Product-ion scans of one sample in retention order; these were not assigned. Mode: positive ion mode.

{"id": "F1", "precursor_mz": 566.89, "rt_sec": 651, "masses": [158.22, 158.97, 159.97, 175.09, 191.07, 226.55, 226.95, 227.95, 228.96, 265.26, 272.13, 282.32, 283.32, 294.94, 299.92, 362.93, 363.16, 366.92, 399.26, 425.16, 426.83, 521.61], "heights": [43, 483, 44, 41, 52, 53, 1000, 139, 46, 47, 43, 47, 56, 96, 41, 42, 44, 43, 45, 44, 48, 44]}

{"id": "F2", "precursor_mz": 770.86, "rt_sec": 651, "masses": [129.99, 135.00, 150.13, 158.97, 184.07, 200.96, 226.95, 227.95, 228.97, 243.94, 275.11, 294.94, 295.94, 362.93, 363.93, 430.92, 494.59, 498.91, 590.91, 633.49, 635.96, 648.55], "heights": [120, 120, 132, 227, 99, 109, 1000, 116, 139, 109, 141, 281, 116, 855, 145, 765, 124, 191, 120, 111, 107, 120]}

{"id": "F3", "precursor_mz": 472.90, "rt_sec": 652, "masses": [90.98, 129.99, 132.99, 135.00, 138.92, 172.11, 197.99, 200.95, 209.09, 211.10, 222.98, 240.92, 265.97, 270.97, 289.19, 297.14, 312.88, 330.89, 331.88, 470.39, 471.33, 472.98], "heights": [456, 564, 574, 485, 436, 604, 555, 1000, 396, 584, 446, 564, 594, 456, 475, 594, 624, 446, 555, 505, 871, 376]}

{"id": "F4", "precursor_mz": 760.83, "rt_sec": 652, "masses": [132.99, 150.13, 158.96, 184.08, 190.13, 200.96, 216.92, 226.95, 241.18, 256.97, 284.68, 286.91, 352.91, 362.94, 420.90, 421.97, 422.88, 430.94, 472.91, 494.57, 495.58, 496.60], "heights": [279, 269, 416, 735, 301, 343, 575, 575, 311, 256, 260, 297, 461, 279, 425, 256, 274, 406, 297, 1000, 703, 352]}

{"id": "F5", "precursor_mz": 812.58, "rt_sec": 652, "masses": [132.08, 146.98, 150.13, 151.14, 158.97, 185.12, 193.09, 226.95, 265.97, 270.99, 327.18, 336.93, 385.92, 401.94, 404.92, 469.94, 494.56, 644.55, 647.55, 667.25, 753.54, 774.83], "heights": [115, 112, 1000, 134, 119, 119, 117, 269, 130, 163, 145, 275, 126, 134, 319, 154, 172, 115, 121, 110, 108, 117]}

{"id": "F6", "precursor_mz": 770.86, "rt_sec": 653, "masses": [158.96, 184.08, 226.95, 227.19, 227.95, 266.97, 270.99, 294.94, 362.93, 363.02, 363.93, 364.94, 430.26, 430.92, 441.31, 444.89, 494.59, 495.65, 498.91, 566.89, 648.56, 649.63], "heights": [477, 114, 1000, 94, 103, 130, 101, 488, 687, 145, 253, 141, 110, 488, 119, 101, 114, 98, 103, 132, 101, 98]}

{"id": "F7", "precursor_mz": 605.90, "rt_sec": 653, "masses": [158.97, 174.95, 197.98, 200.96, 208.11, 226.95, 247.13, 265.96, 284.28, 294.94, 296.99, 331.17, 336.93, 362.93, 404.92, 420.84, 422.77, 455.23, 472.90, 473.91, 490.44, 606.27], "heights": [199, 168, 240, 665, 195, 729, 216, 1000, 182, 178, 223, 226, 706, 205, 284, 168, 175, 171, 185, 188, 192, 161]}

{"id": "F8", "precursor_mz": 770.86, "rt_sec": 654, "masses": [158.96, 176.94, 200.96, 226.96, 227.96, 294.94, 295.95, 362.93, 363.24, 363.94, 430.92, 432.28, 456.21, 510.44, 585.78, 642.86, 647.56, 662.94, 703.63, 767.73, 768.46, 770.50], "heights": [124, 87, 82, 1000, 247, 259, 91, 646, 77, 76, 265, 92, 110, 79, 77, 96, 152, 127, 96, 81, 77, 86]}

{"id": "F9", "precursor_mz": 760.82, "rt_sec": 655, "masses": [129.99, 135.00, 158.96, 174.94, 184.08, 200.95, 216.93, 226.95, 265.97, 294.94, 352.90, 362.93, 425.27, 494.57, 495.57, 496.61, 497.35, 557.86, 605.53, 608.90, 703.81, 760.61], "heights": [169, 160, 405, 175, 479, 154, 331, 577, 251, 299, 394, 373, 175, 1000, 243, 166, 183, 222, 169, 166, 154, 240]}

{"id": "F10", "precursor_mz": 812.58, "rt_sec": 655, "masses": [136.11, 150.13, 151.13, 158.97, 184.08, 197.97, 200.96, 226.96, 228.96, 265.96, 336.93, 337.95, 362.93, 401.94, 404.92, 430.93, 436.53, 474.96, 540.90, 606.55, 647.54, 808.72], "heights": [146, 1000, 186, 217, 109, 126, 233, 278, 111, 260, 385, 111, 179, 169, 217, 115, 134, 231, 157, 111, 134, 130]}

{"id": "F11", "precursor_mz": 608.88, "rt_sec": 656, "masses": [129.99, 135.00, 145.96, 158.97, 159.98, 200.95, 201.63, 226.95, 265.98, 270.98, 283.27, 294.94, 336.93, 357.16, 378.91, 421.30, 424.87, 538.33, 541.14, 557.87, 575.50, 576.38], "heights": [136, 129, 111, 419, 147, 1000, 116, 343, 127, 109, 169, 109, 225, 138, 109, 111, 134, 147, 131, 158, 131, 131]}

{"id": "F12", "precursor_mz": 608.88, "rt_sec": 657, "masses": [59.37, 135.00, 158.97, 197.98, 200.95, 207.96, 226.95, 249.11, 265.96, 268.95, 270.98, 276.94, 294.93, 325.01, 336.93, 339.15, 404.91, 428.28, 502.96, 533.39, 606.91, 607.38], "heights": [152, 144, 146, 136, 1000, 131, 270, 139, 139, 136, 131, 177, 141, 139, 188, 190, 136, 167, 134, 213, 162, 131]}

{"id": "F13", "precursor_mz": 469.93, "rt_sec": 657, "masses": [129.99, 130.28, 134.02, 173.12, 193.07, 197.98, 200.96, 226.97, 227.10, 236.14, 255.07, 265.97, 286.03, 301.07, 320.69, 337.31, 348.91, 362.86, 405.16, 467.30, 467.55, 470.32], "heights": [1000, 84, 249, 213, 227, 267, 405, 222, 67, 222, 107, 262, 187, 253, 98, 213, 231, 58, 204, 302, 138, 156]}

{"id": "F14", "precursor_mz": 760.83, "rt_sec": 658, "masses": [70.27, 90.98, 135.00, 136.12, 150.13, 184.08, 216.92, 216.93, 226.95, 227.54, 294.94, 296.54, 296.62, 312.98, 352.01, 352.90, 364.22, 381.29, 489.01, 494.57, 495.57, 758.61], "heights": [212, 219, 398, 227, 219, 915, 353, 234, 1000, 208, 204, 227, 212, 286, 208, 521, 204, 204, 230, 513, 260, 212]}

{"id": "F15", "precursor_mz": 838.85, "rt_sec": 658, "masses": [158.96, 226.95, 227.96, 294.94, 330.21, 330.89, 362.93, 363.92, 375.95, 396.13, 430.92, 431.92, 488.88, 494.57, 498.90, 499.92, 555.85, 566.90, 578.91, 603.54, 701.00, 702.91], "heights": [127, 1000, 62, 85, 57, 53, 349, 101, 56, 57, 611, 63, 57, 75, 89, 68, 61, 82, 54, 57, 58, 57]}

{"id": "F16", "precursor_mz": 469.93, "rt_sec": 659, "masses": [72.16, 129.99, 131.03, 132.99, 158.30, 158.97, 197.98, 200.95, 209.08, 226.96, 247.03, 265.96, 269.00, 269.04, 285.15, 286.05, 331.90, 363.84, 366.86, 424.46, 466.52, 468.39], "heights": [460, 1000, 602, 682, 292, 336, 885, 717, 487, 620, 416, 407, 283, 540, 381, 354, 496, 372, 354, 389, 354, 301]}

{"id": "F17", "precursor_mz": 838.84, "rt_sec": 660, "masses": [106.95, 150.13, 158.96, 175.95, 223.29, 226.95, 244.97, 265.97, 270.98, 285.16, 294.94, 312.96, 362.93, 363.94, 430.92, 498.91, 566.90, 570.14, 634.87, 704.86, 738.78, 836.68], "heights": [131, 197, 123, 123, 133, 796, 129, 116, 142, 116, 219, 149, 871, 239, 1000, 127, 116, 125, 116, 114, 116, 129]}

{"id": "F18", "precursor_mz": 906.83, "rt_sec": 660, "masses": [129.99, 158.97, 216.92, 226.96, 261.13, 294.94, 301.21, 362.93, 363.95, 430.92, 432.92, 439.19, 494.56, 498.91, 499.91, 566.90, 647.57, 653.41, 728.79, 739.33, 770.51, 885.85], "heights": [200, 378, 174, 970, 237, 400, 170, 330, 170, 811, 415, 196, 211, 1000, 189, 474, 237, 174, 244, 289, 259, 219]}

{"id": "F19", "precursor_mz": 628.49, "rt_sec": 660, "masses": [109.10, 129.99, 135.01, 158.96, 200.96, 226.96, 251.12, 267.13, 270.98, 289.08, 290.14, 299.20, 404.32, 438.65, 466.87, 491.31, 560.51, 560.60, 561.50, 562.51, 626.39, 628.64], "heights": [59, 54, 67, 78, 74, 122, 53, 50, 57, 53, 56, 56, 53, 49, 50, 48, 1000, 64, 265, 139, 64, 61]}

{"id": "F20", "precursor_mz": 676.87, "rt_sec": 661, "masses": [90.98, 184.08, 185.07, 198.96, 200.95, 226.95, 227.96, 243.94, 265.97, 268.94, 268.95, 270.98, 294.96, 311.26, 336.93, 336.98, 378.94, 404.92, 440.26, 454.10, 476.84, 674.45], "heights": [104, 146, 114, 146, 1000, 201, 106, 152, 256, 169, 140, 288, 120, 123, 283, 104, 114, 254, 131, 110, 131, 106]}

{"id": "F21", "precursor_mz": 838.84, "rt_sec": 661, "masses": [135.00, 158.96, 174.15, 216.92, 226.95, 294.94, 335.28, 352.92, 362.93, 430.92, 431.94, 434.00, 494.58, 498.91, 502.90, 560.51, 566.89, 568.01, 631.90, 634.53, 634.86, 766.78], "heights": [203, 199, 125, 121, 652, 289, 119, 117, 815, 1000, 148, 107, 127, 170, 121, 221, 205, 115, 113, 111, 113, 109]}

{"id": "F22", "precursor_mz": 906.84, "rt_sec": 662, "masses": [51.28, 216.92, 226.95, 311.04, 362.93, 367.17, 369.25, 430.92, 431.93, 494.57, 496.98, 498.91, 502.89, 522.85, 533.38, 566.89, 622.55, 647.56, 701.41, 762.37, 783.90, 873.63], "heights": [197, 214, 471, 193, 288, 186, 197, 1000, 261, 186, 214, 427, 173, 200, 176, 271, 173, 258, 190, 241, 210, 237]}

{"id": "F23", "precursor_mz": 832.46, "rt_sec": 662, "masses": [158.97, 174.94, 184.08, 216.92, 226.96, 228.96, 293.06, 294.94, 310.93, 352.90, 422.89, 430.93, 431.92, 488.87, 490.86, 494.59, 496.60, 560.51, 560.66, 561.51, 608.78, 766.27], "heights": [183, 86, 67, 85, 1000, 65, 78, 74, 65, 66, 96, 65, 77, 84, 69, 69, 77, 240, 67, 117, 100, 71]}

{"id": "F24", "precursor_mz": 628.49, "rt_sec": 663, "masses": [90.98, 158.97, 159.97, 162.95, 174.94, 216.92, 218.93, 226.95, 264.13, 265.96, 279.13, 330.25, 352.90, 494.57, 514.83, 560.30, 560.41, 560.51, 561.50, 561.97, 562.50, 626.41], "heights": [68, 117, 53, 61, 96, 53, 65, 89, 64, 56, 75, 58, 61, 55, 67, 57, 53, 1000, 457, 56, 138, 71]}

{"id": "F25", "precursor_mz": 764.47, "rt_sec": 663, "masses": [124.90, 158.97, 166.01, 193.14, 218.92, 226.95, 270.98, 271.98, 336.93, 366.90, 376.90, 422.88, 447.91, 465.05, 466.88, 490.93, 494.57, 495.58, 510.92, 524.82, 560.50, 626.88], "heights": [207, 527, 250, 234, 215, 1000, 406, 234, 234, 227, 223, 242, 199, 250, 199, 211, 215, 348, 324, 242, 285, 211]}

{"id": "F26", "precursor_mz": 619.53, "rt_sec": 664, "masses": [107.97, 158.96, 165.09, 226.96, 230.93, 270.98, 274.93, 288.89, 298.93, 335.20, 350.18, 382.31, 417.14, 466.87, 516.49, 553.32, 556.43, 570.87, 582.34, 616.07, 619.39, 619.53], "heights": [91, 184, 91, 144, 105, 84, 135, 100, 89, 82, 93, 132, 87, 100, 93, 91, 98, 105, 116, 89, 102, 1000]}

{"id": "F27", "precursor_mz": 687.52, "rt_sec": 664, "masses": [90.98, 129.99, 150.13, 200.95, 218.93, 226.95, 301.23, 335.26, 344.07, 355.18, 362.91, 366.90, 386.22, 412.87, 424.85, 503.91, 575.50, 619.53, 620.53, 621.54, 685.44, 687.63], "heights": [97, 95, 97, 115, 97, 278, 118, 95, 109, 101, 120, 105, 101, 105, 111, 105, 109, 1000, 483, 272, 448, 103]}

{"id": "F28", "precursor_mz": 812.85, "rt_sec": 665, "masses": [120.08, 135.00, 148.94, 150.13, 158.97, 226.95, 294.94, 311.93, 313.01, 362.93, 401.94, 404.92, 438.89, 469.93, 472.91, 477.90, 500.97, 540.90, 608.88, 676.87, 709.82, 732.79], "heights": [150, 148, 142, 1000, 150, 385, 178, 153, 153, 202, 295, 257, 172, 156, 323, 153, 197, 407, 172, 158, 213, 156]}

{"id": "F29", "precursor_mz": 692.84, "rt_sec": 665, "masses": [137.03, 158.97, 200.95, 216.92, 218.92, 222.91, 226.96, 228.96, 265.96, 266.96, 284.12, 285.11, 362.92, 388.86, 420.99, 464.89, 495.59, 587.52, 621.53, 689.46, 689.65, 692.48], "heights": [177, 207, 217, 475, 210, 210, 1000, 185, 344, 210, 228, 257, 174, 181, 181, 181, 254, 398, 522, 192, 185, 188]}

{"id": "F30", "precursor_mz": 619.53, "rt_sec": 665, "masses": [135.00, 144.99, 150.13, 158.97, 164.92, 202.96, 218.92, 226.96, 277.21, 328.36, 336.93, 344.23, 368.81, 416.84, 417.38, 429.22, 472.90, 559.35, 616.20, 619.14, 619.45, 619.53], "heights": [98, 123, 100, 117, 121, 138, 104, 102, 93, 104, 136, 110, 100, 127, 106, 110, 104, 119, 146, 106, 217, 1000]}

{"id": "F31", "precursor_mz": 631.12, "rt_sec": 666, "masses": [116.46, 135.00, 158.97, 161.24, 226.95, 227.16, 294.94, 303.20, 331.31, 362.93, 468.82, 495.60, 560.51, 561.50, 562.44, 562.49, 592.86, 629.51, 629.56, 629.60, 631.11, 631.51], "heights": [90, 75, 207, 95, 1000, 63, 173, 59, 61, 90, 70, 172, 192, 121, 71, 71, 83, 73, 83, 68, 165, 66]}

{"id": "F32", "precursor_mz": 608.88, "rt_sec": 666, "masses": [129.99, 135.01, 149.04, 189.05, 200.95, 226.96, 239.09, 239.96, 270.27, 277.15, 281.06, 282.05, 300.30, 313.89, 336.93, 337.31, 355.07, 356.09, 357.07, 387.13, 488.87, 605.80], "heights": [183, 154, 111, 139, 1000, 135, 120, 111, 150, 117, 230, 130, 111, 120, 187, 115, 115, 204, 122, 159, 115, 122]}

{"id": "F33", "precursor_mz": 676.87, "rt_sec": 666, "masses": [129.99, 135.01, 158.97, 200.95, 216.92, 226.96, 242.93, 265.97, 270.97, 270.99, 329.24, 336.93, 338.98, 367.17, 404.92, 464.87, 480.86, 557.44, 573.86, 613.31, 664.82, 676.97], "heights": [224, 224, 350, 1000, 213, 383, 195, 408, 296, 191, 202, 321, 213, 217, 245, 184, 195, 213, 217, 181, 213, 188]}

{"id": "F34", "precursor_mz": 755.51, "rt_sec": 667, "masses": [130.99, 150.13, 158.97, 162.90, 184.07, 226.95, 320.23, 430.92, 434.89, 488.87, 619.53, 620.39, 620.54, 620.61, 620.80, 621.54, 686.81, 687.60, 689.19, 711.36, 711.39, 755.49], "heights": [81, 160, 137, 78, 157, 130, 111, 88, 149, 84, 1000, 78, 622, 114, 79, 183, 100, 79, 78, 88, 94, 140]}

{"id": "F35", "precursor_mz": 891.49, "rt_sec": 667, "masses": [51.26, 129.99, 158.96, 184.89, 216.92, 226.95, 227.95, 278.96, 294.94, 298.92, 362.94, 374.92, 375.95, 378.94, 420.90, 447.02, 619.53, 621.54, 626.84, 823.56, 827.73, 846.76], "heights": [75, 87, 172, 66, 72, 1000, 67, 71, 215, 62, 71, 77, 69, 74, 69, 72, 100, 69, 71, 64, 72, 65]}

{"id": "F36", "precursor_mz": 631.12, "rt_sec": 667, "masses": [135.00, 158.96, 159.02, 222.90, 226.95, 270.14, 278.15, 289.05, 336.94, 357.15, 362.92, 366.91, 420.85, 430.91, 493.43, 561.51, 561.52, 613.04, 627.38, 627.59, 628.85, 631.13], "heights": [146, 478, 162, 162, 1000, 130, 141, 176, 138, 122, 262, 151, 165, 132, 189, 138, 127, 149, 132, 132, 154, 316]}

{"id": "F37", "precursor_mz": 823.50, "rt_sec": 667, "masses": [158.97, 161.11, 226.95, 227.96, 286.86, 462.88, 494.58, 498.93, 549.90, 619.53, 619.63, 620.54, 638.87, 664.64, 666.88, 676.89, 692.80, 732.16, 755.49, 783.30, 800.81, 821.61], "heights": [280, 109, 1000, 192, 102, 83, 88, 84, 92, 140, 101, 181, 115, 93, 90, 92, 84, 88, 88, 95, 99, 93]}

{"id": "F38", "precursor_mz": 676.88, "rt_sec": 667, "masses": [129.99, 135.00, 158.97, 185.08, 200.95, 216.94, 226.95, 228.96, 268.94, 268.96, 270.98, 301.21, 336.00, 336.93, 337.93, 355.28, 362.91, 368.89, 401.95, 404.96, 405.14, 620.54], "heights": [211, 194, 240, 135, 1000, 133, 204, 119, 119, 146, 373, 124, 130, 492, 130, 133, 146, 144, 133, 124, 149, 119]}

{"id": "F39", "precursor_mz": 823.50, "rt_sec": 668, "masses": [107.97, 158.96, 226.95, 227.04, 227.96, 243.95, 265.97, 293.14, 302.99, 315.08, 360.14, 362.93, 378.93, 488.85, 492.34, 494.57, 529.87, 552.10, 573.87, 619.53, 620.54, 624.84], "heights": [121, 614, 1000, 126, 107, 109, 252, 117, 155, 119, 221, 138, 107, 141, 112, 342, 129, 107, 153, 267, 107, 119]}

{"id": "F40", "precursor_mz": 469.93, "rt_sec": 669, "masses": [118.05, 123.04, 128.96, 129.99, 131.85, 140.96, 142.16, 158.96, 197.97, 200.95, 209.08, 226.95, 265.96, 331.22, 333.23, 380.87, 389.53, 401.22, 425.45, 467.54, 468.32, 468.36], "heights": [438, 571, 495, 1000, 400, 390, 390, 409, 552, 905, 343, 448, 457, 609, 333, 448, 200, 371, 419, 419, 333, 267]}

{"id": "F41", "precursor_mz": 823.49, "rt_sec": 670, "masses": [158.97, 190.92, 226.95, 227.96, 293.13, 295.93, 365.26, 430.91, 495.58, 498.90, 503.89, 522.35, 523.62, 547.16, 554.92, 555.00, 619.52, 620.53, 671.77, 754.53, 757.46, 821.62], "heights": [997, 138, 1000, 165, 165, 150, 144, 132, 144, 171, 129, 198, 174, 135, 138, 165, 296, 174, 153, 186, 144, 165]}

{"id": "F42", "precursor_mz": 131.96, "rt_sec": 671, "masses": [104.05, 106.07, 115.05, 116.04, 118.07, 130.06], "heights": [327, 310, 389, 496, 1000, 478]}

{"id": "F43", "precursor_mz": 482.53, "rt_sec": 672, "masses": [140.96, 144.01, 151.12, 197.99, 216.93, 220.93, 226.26, 229.05, 230.93, 254.28, 255.30, 258.28, 265.98, 286.31, 324.41, 387.80, 464.53, 465.53, 480.55, 482.26, 482.54, 482.83], "heights": [98, 117, 135, 111, 94, 120, 113, 96, 103, 220, 94, 182, 111, 113, 122, 111, 186, 117, 96, 128, 1000, 113]}

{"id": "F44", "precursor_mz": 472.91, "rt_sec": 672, "masses": [125.08, 129.99, 135.00, 145.99, 158.96, 175.97, 197.97, 200.95, 202.00, 226.96, 269.07, 291.17, 325.15, 367.29, 403.11, 413.26, 457.38, 464.82, 470.33, 471.29, 471.33, 473.28], "heights": [664, 1000, 392, 421, 327, 318, 411, 439, 318, 421, 392, 392, 392, 327, 467, 430, 392, 392, 392, 514, 514, 421]}

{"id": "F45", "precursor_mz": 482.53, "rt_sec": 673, "masses": [90.98, 103.02, 162.35, 192.93, 208.95, 226.26, 230.25, 230.93, 241.06, 254.29, 258.28, 270.32, 287.31, 293.18, 337.22, 354.12, 376.19, 400.05, 413.27, 435.25, 480.56, 482.53], "heights": [76, 76, 110, 93, 79, 73, 84, 82, 93, 76, 158, 73, 78, 76, 75, 73, 91, 78, 73, 79, 180, 1000]}

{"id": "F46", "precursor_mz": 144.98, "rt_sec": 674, "masses": [59.30, 103.96, 105.95, 121.97, 123.70, 123.97, 124.58, 131.06, 131.17, 131.96, 132.02, 132.07, 132.96, 133.70, 133.96, 134.01, 135.10], "heights": [228, 1000, 390, 821, 114, 476, 61, 252, 69, 996, 49, 281, 268, 138, 285, 138, 179]}

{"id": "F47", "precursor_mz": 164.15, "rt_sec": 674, "masses": [91.05, 104.05, 105.06, 106.07, 107.07, 116.06, 119.07, 120.08, 120.24, 121.09, 133.09, 134.10, 135.11, 136.11, 136.92, 147.11, 148.11, 149.12, 149.14, 150.13, 151.12, 164.14], "heights": [69, 41, 40, 74, 53, 36, 46, 288, 33, 120, 54, 327, 1000, 82, 39, 59, 143, 116, 44, 35, 42, 129]}

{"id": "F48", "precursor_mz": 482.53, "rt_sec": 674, "masses": [140.96, 145.96, 158.97, 164.94, 200.96, 226.96, 227.26, 254.29, 258.28, 266.14, 279.20, 282.32, 283.33, 365.21, 400.40, 421.22, 442.34, 464.53, 466.53, 480.55, 482.27, 482.54], "heights": [70, 60, 63, 63, 81, 77, 67, 88, 91, 91, 63, 73, 63, 77, 98, 76, 58, 101, 54, 70, 66, 1000]}

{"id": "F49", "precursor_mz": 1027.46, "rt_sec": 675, "masses": [129.99, 137.06, 158.97, 226.95, 234.12, 242.93, 265.97, 294.94, 353.27, 362.24, 362.93, 363.24, 367.24, 368.11, 370.30, 430.91, 615.48, 626.82, 685.43, 709.29, 759.80, 886.76], "heights": [119, 102, 121, 1000, 106, 136, 147, 452, 128, 320, 569, 106, 171, 115, 139, 247, 136, 121, 162, 134, 104, 108]}

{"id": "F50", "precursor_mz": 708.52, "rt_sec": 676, "masses": [174.93, 226.95, 228.95, 270.99, 294.94, 299.02, 352.90, 368.08, 380.96, 472.93, 495.26, 496.27, 551.33, 552.33, 573.86, 607.40, 608.40, 609.41, 663.46, 663.53, 664.46, 665.46], "heights": [95, 122, 130, 105, 108, 103, 146, 89, 87, 95, 265, 89, 437, 114, 100, 943, 709, 165, 1000, 149, 660, 122]}

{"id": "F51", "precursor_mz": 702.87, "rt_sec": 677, "masses": [64.46, 158.97, 200.96, 211.10, 217.12, 226.95, 227.96, 243.94, 265.27, 265.98, 294.94, 295.27, 362.93, 363.92, 430.92, 500.89, 521.23, 551.35, 563.39, 566.88, 570.79, 703.15], "heights": [48, 40, 52, 49, 45, 1000, 83, 42, 49, 40, 150, 41, 356, 43, 109, 39, 90, 42, 39, 42, 43, 43]}

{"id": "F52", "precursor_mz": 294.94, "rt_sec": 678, "masses": [90.98, 119.01, 158.97, 254.16], "heights": [517, 427, 1000, 372]}

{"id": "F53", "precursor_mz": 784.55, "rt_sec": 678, "masses": [122.10, 123.10, 124.09, 158.97, 184.07, 200.96, 226.95, 242.93, 287.20, 294.94, 309.99, 311.93, 362.93, 378.92, 379.93, 428.95, 430.92, 534.84, 608.41, 647.58, 663.46, 685.43], "heights": [1000, 520, 297, 135, 183, 120, 434, 144, 114, 170, 122, 222, 179, 279, 166, 120, 148, 142, 221, 123, 129, 183]}

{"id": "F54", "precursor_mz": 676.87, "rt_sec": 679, "masses": [129.99, 147.00, 158.97, 200.95, 226.95, 239.98, 265.97, 270.98, 307.97, 336.93, 404.91, 405.93, 408.99, 425.04, 435.29, 437.19, 472.02, 599.78, 607.39, 608.38, 638.60, 674.80], "heights": [210, 161, 177, 1000, 419, 171, 352, 206, 165, 510, 181, 203, 197, 184, 187, 181, 194, 168, 181, 181, 165, 210]}

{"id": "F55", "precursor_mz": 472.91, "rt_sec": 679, "masses": [90.97, 123.12, 129.99, 135.00, 149.06, 156.94, 195.10, 197.98, 199.06, 200.95, 202.99, 251.12, 265.97, 269.13, 270.98, 294.14, 301.14, 312.87, 351.15, 387.15, 470.36, 471.33], "heights": [348, 406, 645, 1000, 246, 297, 377, 319, 406, 326, 304, 471, 246, 413, 268, 427, 246, 377, 210, 261, 312, 261]}

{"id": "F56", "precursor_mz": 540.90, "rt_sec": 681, "masses": [135.01, 158.96, 181.09, 200.96, 202.95, 240.27, 244.92, 269.07, 270.98, 282.32, 284.28, 335.15, 336.95, 351.16, 361.22, 362.93, 475.36, 492.60, 494.53, 537.61, 539.21, 539.33], "heights": [284, 137, 135, 1000, 143, 140, 152, 196, 175, 272, 137, 164, 181, 190, 149, 187, 184, 140, 234, 281, 161, 184]}

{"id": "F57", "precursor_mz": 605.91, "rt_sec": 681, "masses": [129.99, 158.97, 172.98, 197.98, 198.97, 198.99, 200.95, 220.91, 226.95, 265.97, 266.97, 268.95, 310.98, 332.02, 336.94, 356.89, 381.19, 397.24, 405.13, 520.58, 602.55, 603.46], "heights": [205, 252, 177, 420, 174, 164, 1000, 140, 897, 621, 150, 157, 140, 154, 174, 160, 157, 157, 150, 167, 160, 143]}

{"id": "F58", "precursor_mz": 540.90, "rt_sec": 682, "masses": [103.01, 129.99, 135.01, 141.96, 158.97, 197.99, 200.96, 214.97, 226.95, 252.26, 266.29, 269.28, 276.23, 282.32, 284.29, 336.94, 341.11, 442.92, 473.23, 494.55, 496.54, 539.33], "heights": [211, 595, 629, 241, 470, 405, 1000, 246, 422, 250, 207, 263, 207, 271, 289, 246, 203, 220, 241, 211, 216, 280]}

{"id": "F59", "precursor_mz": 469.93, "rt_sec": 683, "masses": [129.99, 130.99, 157.06, 158.96, 172.12, 195.10, 197.98, 198.96, 199.09, 200.95, 225.14, 226.95, 277.18, 315.19, 315.35, 317.20, 347.20, 467.50, 467.54, 467.82, 468.21, 470.31], "heights": [1000, 380, 342, 342, 260, 374, 614, 272, 215, 835, 228, 253, 468, 260, 247, 285, 215, 253, 291, 279, 209, 240]}

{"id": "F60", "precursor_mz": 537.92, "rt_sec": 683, "masses": [129.99, 132.99, 158.96, 181.05, 197.98, 200.95, 221.97, 226.95, 257.26, 265.97, 266.97, 270.97, 282.29, 298.92, 327.14, 332.97, 336.93, 352.89, 472.91, 498.39, 522.52, 537.64], "heights": [371, 185, 356, 204, 200, 1000, 236, 291, 189, 476, 178, 240, 200, 215, 171, 167, 393, 196, 207, 164, 523, 247]}

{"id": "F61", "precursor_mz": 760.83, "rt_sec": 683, "masses": [158.96, 160.96, 200.96, 208.95, 226.95, 284.91, 285.94, 344.93, 352.90, 371.68, 404.91, 420.88, 422.89, 430.91, 488.88, 534.87, 541.88, 551.31, 577.13, 640.86, 753.18, 760.55], "heights": [345, 238, 385, 230, 1000, 206, 254, 262, 448, 238, 226, 258, 234, 270, 250, 234, 246, 206, 218, 278, 210, 210]}

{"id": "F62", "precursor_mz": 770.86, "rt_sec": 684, "masses": [158.97, 226.95, 227.96, 239.94, 270.99, 294.94, 306.39, 362.93, 363.95, 372.06, 388.85, 404.91, 414.28, 430.92, 497.07, 498.91, 502.89, 544.32, 563.51, 610.86, 767.55, 770.51], "heights": [130, 1000, 71, 70, 67, 308, 71, 544, 67, 87, 65, 73, 66, 373, 67, 98, 70, 74, 66, 71, 92, 67]}

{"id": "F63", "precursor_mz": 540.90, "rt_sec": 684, "masses": [102.09, 130.00, 131.00, 135.00, 158.97, 193.08, 197.97, 200.95, 202.99, 226.95, 240.27, 255.30, 256.26, 264.26, 266.29, 267.28, 270.99, 284.30, 292.89, 507.21, 522.53, 523.51], "heights": [235, 167, 186, 412, 212, 219, 268, 1000, 209, 258, 193, 209, 219, 219, 183, 170, 242, 271, 186, 177, 350, 291]}

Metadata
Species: Homo sapiens
Instrument: maXis
Preparation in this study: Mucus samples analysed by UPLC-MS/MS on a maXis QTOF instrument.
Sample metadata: material: sinus mucus
Dataset: CF sinusitis samples
Keywords: cystic fibrosis, sinusitis, sputum
